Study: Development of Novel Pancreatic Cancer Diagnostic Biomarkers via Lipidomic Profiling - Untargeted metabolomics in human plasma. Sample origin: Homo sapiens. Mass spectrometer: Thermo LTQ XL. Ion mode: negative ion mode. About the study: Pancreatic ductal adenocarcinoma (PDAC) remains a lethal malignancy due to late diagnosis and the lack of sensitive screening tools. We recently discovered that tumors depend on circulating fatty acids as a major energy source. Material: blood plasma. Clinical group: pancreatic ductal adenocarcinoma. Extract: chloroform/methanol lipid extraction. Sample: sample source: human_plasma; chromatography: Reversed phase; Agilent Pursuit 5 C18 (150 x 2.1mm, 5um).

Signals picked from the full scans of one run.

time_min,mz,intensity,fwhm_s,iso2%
0.29,91.0,2.6e5,4,-
0.29,170.9,7.0e4,21,-
0.42,89.0,5.7e4,8,-
0.82,163.0,4.5e4,7,-
0.93,89.0,4.7e4,4,-
0.94,97.0,4.3e4,4,-
1.06,164.9,8.7e4,3,-
1.09,94.9,1.2e6,7,-
1.09,92.9,9.9e5,9,-
1.09,150.9,9.5e5,5,-
1.09,152.9,9.0e5,5,-
1.09,268.8,7.1e5,4,-
1.09,210.8,5.3e5,4,-
1.09,266.8,4.6e5,3,-
1.09,270.8,4.5e5,4,-
1.09,208.8,4.4e5,4,-
1.09,154.9,3.1e5,3,-
1.09,212.8,2.6e5,2,-
1.11,215.0,4.1e6,10,-
1.11,217.0,1.3e6,10,-
1.12,160.9,3.3e5,12,-
1.12,246.9,2.8e6,6,-
1.12,218.9,2.4e5,7,-
1.12,220.9,2.3e5,6,-
1.13,269.1,6.2e5,13,-
1.15,162.9,2.0e5,2,-
1.16,103.0,1.4e6,12,-
1.16,105.0,5.0e5,11,-
1.19,179.1,1.6e6,11,-
1.19,225.1,1.4e6,11,-
1.19,170.9,3.5e5,10,-
1.19,228.9,3.0e5,9,-
1.24,238.9,4.1e5,8,-
1.25,181.0,4.1e5,6,-
1.25,249.0,3.2e5,4,-
1.26,113.0,2.0e6,8,-
1.28,157.0,4.9e5,9,-
1.28,89.0,4.3e5,13,-
1.29,147.0,4.2e5,10,-
1.30,145.0,9.7e5,14,-
1.33,167.0,2.1e5,5,-
1.34,210.8,1.8e5,18,-
1.34,152.9,2.8e5,20,-
1.34,150.9,2.8e5,20,-
1.34,208.8,1.4e5,14,-
1.35,91.0,2.0e5,17,-
1.35,108.9,1.2e5,3,-
1.38,129.1,4.1e5,6,-
1.38,367.2,2.5e5,3,-
1.46,369.2,1.1e5,3,-
1.50,397.2,1.2e5,3,-
1.67,257.1,2.6e6,8,-
1.67,315.1,2.2e5,6,-
1.73,160.8,8.6e5,38,-
1.73,162.8,8.4e5,38,-
1.73,412.2,6.6e5,13,-
1.73,197.8,4.4e5,37,-
1.73,195.8,2.9e5,37,-
1.73,164.8,2.6e5,39,-
1.73,91.0,2.2e5,20,-
1.77,410.2,2.1e6,13,-
1.77,420.2,2.0e6,8,-
1.77,374.2,2.7e5,9,-
1.81,199.8,1.8e5,36,-
1.92,154.9,7.9e4,9,-
1.93,210.8,7.7e4,8,-
1.98,246.9,8.9e4,28,-
2.01,255.8,1.2e5,18,-
2.01,257.8,1.2e5,18,-
2.05,219.8,1.3e5,20,-
2.05,221.8,8.1e4,15,-
2.10,191.1,2.6e5,8,-
2.10,293.2,2.6e5,9,-
2.20,164.9,1.4e5,49,-
2.20,228.9,1.1e5,54,-
2.20,160.9,1.1e5,17,-
2.20,344.0,7.6e4,32,-
2.20,154.9,6.5e4,7,-
2.20,218.9,6.4e4,14,-
2.21,129.1,5.3e4,24,-
2.26,390.2,1.0e5,7,-
2.41,213.0,2.6e5,88,-
2.41,169.0,1.7e5,129,-
2.41,232.9,6.3e4,31,-
2.48,105.0,1.8e5,80,-
2.48,89.0,7.3e4,10,-
2.54,448.3,6.8e4,3,-
2.54,230.9,6.2e4,41,-
2.67,265.1,1.1e5,9,-
2.73,181.0,3.1e5,74,-
2.73,238.9,2.1e5,51,-
2.73,175.0,2.1e5,62,-
2.73,170.9,1.7e5,66,-
2.73,233.1,1.3e5,5,-
2.73,306.9,1.2e5,37,-
2.73,242.9,1.0e5,52,-
2.73,155.0,7.8e4,50,-
2.73,296.9,7.6e4,34,-
2.77,163.0,3.9e4,6,-
2.87,113.0,1.1e6,92,-
2.96,311.2,1.3e5,14,-
3.12,449.3,1.6e5,8,-
3.12,460.3,7.1e4,5,-
3.15,391.3,4.0e6,7,3
3.15,427.3,6.2e5,7,-
3.15,459.3,2.8e5,8,-
3.15,429.3,1.9e5,7,-
3.19,395.2,9.2e4,5,-
3.20,325.2,1.6e5,10,-
3.20,170.9,6.9e4,22,-
3.23,306.9,6.2e4,21,-
3.24,293.2,1.0e5,6,-
3.24,242.9,6.4e4,21,-
3.25,295.2,5.7e4,5,-
3.27,250.1,5.2e5,6,-
3.33,343.2,1.3e5,13,-
3.34,317.2,5.9e4,4,-
3.38,323.2,1.9e5,6,-
3.38,313.1,1.3e5,6,-
3.38,277.2,5.7e4,4,-
3.38,315.1,4.4e4,4,-
3.42,249.0,2.5e5,77,-
3.42,339.2,1.5e5,10,-
3.45,321.2,2.6e5,6,-
3.45,316.9,1.1e5,39,-
3.45,389.2,4.8e4,3,-
3.45,384.9,4.2e4,14,-
3.45,81.0,3.5e4,3,-
3.53,485.3,6.4e4,16,-
3.57,512.3,3.1e5,5,-
3.58,586.3,1.6e5,6,-
3.60,498.3,6.9e4,4,-
3.61,562.3,5.4e4,3,-
3.61,91.0,4.6e4,8,-
3.64,319.2,2.1e5,5,-
3.64,170.9,3.6e4,3,-
3.69,473.3,1.8e5,5,-
3.71,538.3,6.5e5,5,-
3.71,378.2,1.1e5,5,-
3.71,606.3,6.0e4,4,-
3.71,528.3,5.8e4,3,-
3.71,157.0,4.6e4,20,-
3.72,450.3,3.5e4,3,-
3.78,249.1,9.4e4,4,-
3.78,364.3,4.8e4,3,-
3.82,349.2,5.5e5,5,-
3.82,612.3,1.9e5,5,-
3.82,81.0,7.1e4,4,-
3.84,524.3,2.9e5,5,22
3.84,588.3,2.6e5,5,-
3.86,500.3,2.0e5,5,-
3.88,564.3,1.3e6,5,5
3.88,554.3,6.9e4,4,-
3.88,632.3,6.2e4,4,-
3.90,476.3,4.1e5,4,-
3.93,346.2,5.2e4,4,-
3.97,608.3,7.8e4,10,-
3.98,379.2,1.4e5,4,-
3.98,333.2,3.6e4,3,-
4.00,249.0,1.1e5,8,-
4.00,157.0,4.9e4,9,-
4.00,103.0,4.6e4,3,-
4.00,316.9,4.0e4,7,-
4.03,590.3,7.4e4,4,-
4.04,566.3,9.6e4,5,-
4.05,271.2,4.0e4,3,-
4.07,532.3,3.4e4,6,-
4.09,540.3,3.9e6,7,5
4.09,155.0,6.7e4,8,-
4.09,480.3,6.5e4,7,-
4.09,103.0,6.1e4,3,-
4.09,129.0,3.8e4,3,-
4.10,452.3,4.5e5,5,-
4.10,530.3,1.1e5,9,-
4.10,115.2,3.4e4,5,-
4.11,391.1,7.7e4,4,-
4.15,219.0,4.2e4,11,-
4.16,297.2,7.5e4,4,-
4.16,173.0,3.1e4,10,-
4.17,566.3,1.2e6,5,6
4.17,556.3,6.2e4,5,-
4.19,478.3,1.6e5,5,-
4.19,634.3,6.6e4,6,-
4.20,301.2,1.9e5,5,-
4.20,451.3,3.5e4,5,-
4.24,271.2,5.7e5,5,-
4.24,339.2,1.2e5,4,-
4.25,277.2,3.8e4,3,-
4.28,436.3,1.8e5,4,-
4.28,524.3,1.2e5,5,-
4.29,465.3,9.9e4,8,-
4.29,419.3,8.3e4,4,-
4.30,157.0,4.6e4,13,-
4.33,554.3,9.9e4,6,-
4.33,297.2,5.3e4,5,-
4.34,103.0,5.5e4,15,-
4.34,238.9,2.8e4,6,-
4.35,113.0,8.3e5,20,-
4.35,370.3,5.1e4,3,-
4.35,360.3,4.0e4,3,-
4.36,249.0,2.3e5,11,-
4.36,316.9,9.8e4,10,-
4.36,462.3,9.3e4,4,-
4.36,384.9,3.2e4,3,-
4.37,181.0,1.8e5,18,-
4.37,526.3,1.6e5,4,-
4.37,253.2,4.9e4,3,-
4.38,479.4,1.6e5,5,-
4.40,327.2,1.3e6,4,-
4.40,395.2,1.7e5,5,-
4.40,363.2,4.4e4,4,-
4.41,283.2,8.0e4,3,-
4.41,735.6,4.8e4,7,-
4.42,745.6,1.1e5,10,-
4.43,480.3,5.1e4,6,-
4.44,669.6,1.2e5,9,-
4.44,552.4,5.9e4,3,-
4.47,659.5,6.3e4,6,-
4.48,303.2,2.5e5,5,-
4.49,465.3,1.4e6,5,5
4.50,493.4,1.2e5,4,-
4.50,359.3,1.1e5,2,-
4.51,396.2,9.1e4,4,-
4.52,299.3,1.4e5,3,-
4.52,636.3,5.2e4,7,-
4.53,279.2,3.9e5,4,-
4.53,363.2,2.6e5,4,-
4.53,389.2,1.4e5,4,-
4.54,568.4,9.1e5,6,-
4.54,480.3,5.0e5,4,-
4.54,453.2,1.1e5,3,-
4.54,329.2,9.3e4,3,-
4.56,558.3,4.9e4,4,-
4.57,744.4,5.5e4,4,-
4.61,219.0,2.4e4,6,-
4.63,594.4,2.0e4,3,-
4.64,479.3,8.5e4,7,-
4.65,507.4,3.5e4,7,-
4.66,313.2,3.0e4,3,-
4.67,293.2,2.1e4,3,-
4.68,103.0,3.4e4,5,-
4.69,157.0,3.7e4,7,-
4.71,367.2,4.1e4,3,-
4.73,299.3,2.1e5,6,-
4.75,464.3,2.3e5,4,-
4.75,580.3,9.9e4,4,-
4.75,297.2,8.3e4,4,-
4.75,327.3,7.9e4,11,-
4.75,574.4,6.0e4,3,-
4.76,447.3,2.5e5,4,-
4.76,255.2,1.6e5,4,-
4.76,365.2,1.3e5,5,-
4.76,521.4,5.4e4,6,-
4.76,437.3,5.0e4,3,-
4.76,293.2,5.0e4,15,-
4.77,249.0,3.3e5,12,-
4.77,493.3,1.9e5,8,-
4.77,339.2,5.9e4,4,-
4.78,384.9,5.5e4,11,-
4.80,316.9,1.6e5,12,-
4.80,325.3,1.2e5,4,-
4.80,507.3,5.6e4,6,-
4.83,139.0,4.4e4,8,-
4.84,281.2,4.8e5,5,-
4.84,181.0,3.0e5,12,-
4.84,391.2,1.3e5,6,-
4.84,331.3,7.0e4,3,-
4.85,349.2,4.2e4,5,-
4.87,113.0,1.3e6,11,-
4.87,297.2,8.9e4,4,-
4.88,344.3,9.6e4,5,-
4.88,334.3,6.7e4,3,-
4.88,393.3,5.3e4,8,-
4.88,103.0,3.9e4,9,-
4.88,397.4,3.8e4,3,-
4.92,157.0,4.9e4,5,-
4.92,404.3,4.4e4,3,-
4.92,238.9,2.2e4,3,-
4.98,387.3,1.2e5,5,-
4.98,377.3,8.4e4,5,-
5.00,299.2,4.4e4,3,-
5.01,346.2,1.6e6,5,-
5.01,564.3,9.7e5,5,7
5.01,610.3,3.6e4,4,-
5.03,857.5,8.5e4,5,-
5.03,465.3,2.9e4,10,-
5.07,833.5,8.7e4,7,-
5.08,883.5,2.4e4,8,-
5.09,409.3,4.6e4,4,-
5.09,163.0,2.3e4,14,-
5.12,157.0,3.6e4,13,-
5.13,859.5,2.1e4,5,-
5.13,103.0,1.6e4,4,-
5.16,658.5,3.8e4,4,-
5.16,119.0,1.6e4,7,-
5.20,818.5,4.4e4,6,-
5.20,155.0,3.8e4,13,-
5.21,430.4,4.2e4,4,-
5.21,219.0,2.9e4,11,-
5.23,866.6,2.7e4,7,-
5.23,173.0,2.1e4,6,-
5.24,491.3,1.9e5,4,-
5.24,537.3,2.6e4,3,-
5.24,193.0,2.5e4,5,-
5.27,457.2,6.3e4,3,-
5.31,393.2,2.0e5,6,-
5.31,283.3,1.6e5,5,-
5.31,329.3,3.7e4,4,-
5.32,367.2,4.0e5,6,-
5.35,353.3,4.0e5,4,-
5.35,370.3,8.4e4,5,-
5.35,835.5,7.6e4,7,-
5.36,457.2,9.1e4,3,-
5.36,393.3,6.7e4,4,-
5.36,139.0,6.1e4,11,-
5.36,115.2,4.7e4,13,-
5.36,909.5,4.1e4,7,-
5.37,145.8,5.2e4,11,-
5.38,885.5,4.0e5,8,18
5.38,419.3,3.4e4,3,-
5.40,764.5,4.7e4,5,-
5.43,293.2,7.2e4,15,-
5.43,344.0,5.7e4,23,-
5.43,321.3,5.0e4,6,-
5.43,219.0,4.0e4,8,-
5.43,193.0,3.9e4,8,-
5.43,129.0,3.0e4,8,-
5.44,861.5,1.4e5,9,-
5.44,145.8,3.5e4,4,-
5.46,93.3,3.0e4,4,-
5.47,790.5,3.4e4,4,-
5.50,111.0,4.2e4,10,-
5.51,157.0,3.2e4,35,-
5.52,327.3,6.9e4,4,-
5.60,888.6,2.3e4,11,-
5.69,145.0,2.4e4,5,-
5.70,846.6,1.8e4,6,-
5.70,686.5,1.7e4,3,-
5.72,119.0,1.6e4,72,-
5.73,173.0,1.5e4,14,-
5.73,250.1,1.2e4,11,-
5.76,293.2,1.5e4,19,-
5.82,863.6,1.7e4,10,-
5.82,381.3,1.7e4,4,-
5.84,679.5,1.6e4,6,-
5.86,446.4,1.9e4,9,-
5.90,113.0,5.6e5,63,-
5.90,249.0,1.6e5,15,-
5.90,181.0,1.2e5,34,-
5.90,103.0,2.8e4,14,-
5.93,316.9,6.9e4,14,-
5.93,384.9,2.4e4,11,-
5.93,238.9,1.5e4,12,-
5.94,729.6,5.3e4,7,-
5.97,709.6,2.8e4,6,-
6.03,719.5,1.4e5,7,9
6.03,787.5,1.9e4,5,-
6.11,653.6,6.9e4,5,-
6.12,129.0,1.7e4,11,-
6.12,139.0,1.1e4,20,-
6.13,745.5,1.4e5,8,9
6.13,173.0,1.4e4,18,-
6.21,554.5,2.0e4,5,-
6.26,384.9,1.3e4,13,-
6.26,238.9,8.7e3,3,-
6.27,316.9,4.9e4,16,-
6.27,103.0,1.6e4,19,-
6.31,145.8,7.8e3,3,-
6.33,906.6,1.6e4,5,-
6.35,580.5,1.6e4,4,-
6.35,114.0,1.0e4,17,-
6.38,733.5,4.4e4,7,-
6.39,774.5,2.8e4,8,-
6.47,800.5,3.4e4,5,-
6.47,744.6,1.5e4,4,-
6.51,115.2,8.2e3,15,-
6.54,824.5,9.5e4,10,-
6.57,129.0,4.0e4,7,-
6.59,155.0,1.0e5,12,-
6.59,111.0,4.3e4,13,-
6.59,250.1,2.0e4,14,-
6.59,173.0,1.9e4,17,-
6.63,249.0,1.8e4,4,-
6.63,850.6,1.1e4,4,-
6.64,800.5,2.6e4,7,-
6.66,826.6,1.7e4,13,-
6.72,747.6,2.1e5,8,11
6.72,737.5,7.1e3,6,-
6.80,750.5,6.3e3,7,-
6.85,850.6,6.4e4,9,13
6.88,762.5,7.5e3,4,-
6.91,773.6,8.9e3,6,-
6.93,776.5,3.2e4,7,-
6.98,582.5,2.6e4,7,-
7.01,826.6,7.5e4,9,14
7.07,749.6,8.6e3,4,-
7.07,852.6,7.9e3,9,-
7.09,115.2,5.9e3,9,-
7.11,103.0,4.7e4,25,-
7.15,802.6,1.0e5,14,12
